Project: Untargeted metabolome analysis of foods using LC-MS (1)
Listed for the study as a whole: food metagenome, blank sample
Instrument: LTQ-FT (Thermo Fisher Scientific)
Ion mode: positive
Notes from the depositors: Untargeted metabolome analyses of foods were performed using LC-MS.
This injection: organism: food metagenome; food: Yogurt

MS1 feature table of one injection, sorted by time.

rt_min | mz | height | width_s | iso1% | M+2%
90.28 | 612.410 | 7.1e3 | 37 | - | -
90.28 | 614.738 | 5.5e3 | 116 | - | -
90.34 | 716.436 | 7.2e4 | 45 | 46 | 13
90.34 | 699.409 | 1.2e4 | 47 | 58 | -
90.48 | 277.179 | 1.1e4 | 28 | - | -
90.55 | 589.465 | 8.6e3 | 24 | - | -
90.60 | 843.088 | 7.0e3 | 22 | - | -
90.64 | 672.410 | 5.3e4 | 42 | 43 | 12
90.64 | 590.397 | 9.5e3 | 27 | 48 | -
90.69 | 655.384 | 9.5e3 | 45 | 56 | -
90.92 | 611.357 | 7.7e3 | 36 | - | -
90.99 | 628.384 | 3.7e4 | 41 | 38 | -
90.99 | 850.607 | 8.1e3 | 20 | - | -
91.04 | 568.386 | 1.0e4 | 38 | 77 | -
91.14 | 789.161 | 5.3e3 | 25 | - | -
91.24 | 843.093 | 6.1e3 | 29 | - | -
91.24 | 562.950 | 5.1e3 | 32 | - | -
91.24 | 344.267 | 4.6e3 | 136 | - | -
91.28 | 584.359 | 1.6e4 | 46 | 42 | -
91.33 | 806.579 | 1.3e4 | 22 | 45 | -
91.33 | 546.372 | 1.0e4 | 35 | 67 | -
91.37 | 271.227 | 5.7e3 | 32 | - | -
91.42 | 1074.715 | 7.0e3 | 38 | 66 | -
91.50 | 427.290 | 6.4e3 | 342 | - | -
91.54 | 524.360 | 1.0e4 | 37 | - | -
91.58 | 1030.686 | 1.5e4 | 39 | 58 | 19
91.58 | 329.287 | 4.8e3 | 51 | - | -
91.62 | 540.332 | 8.1e3 | 47 | 36 | -
91.68 | 762.552 | 1.4e4 | 27 | 39 | -
91.68 | 273.242 | 9.7e3 | 26 | - | -
91.68 | 505.222 | 6.8e3 | 19 | - | -
91.68 | 255.232 | 6.8e3 | 28 | - | -
91.73 | 522.249 | 2.6e4 | 22 | 37 | -
91.73 | 536.264 | 1.7e4 | 19 | 36 | -
91.73 | 524.863 | 5.4e3 | 36 | - | -
91.93 | 986.662 | 2.8e4 | 39 | 61 | -
91.98 | 718.529 | 1.6e4 | 23 | 35 | -
91.98 | 502.347 | 9.4e3 | 37 | 46 | -
91.98 | 967.413 | 5.4e3 | 86 | - | -
91.98 | 612.643 | 4.6e3 | 92 | - | -
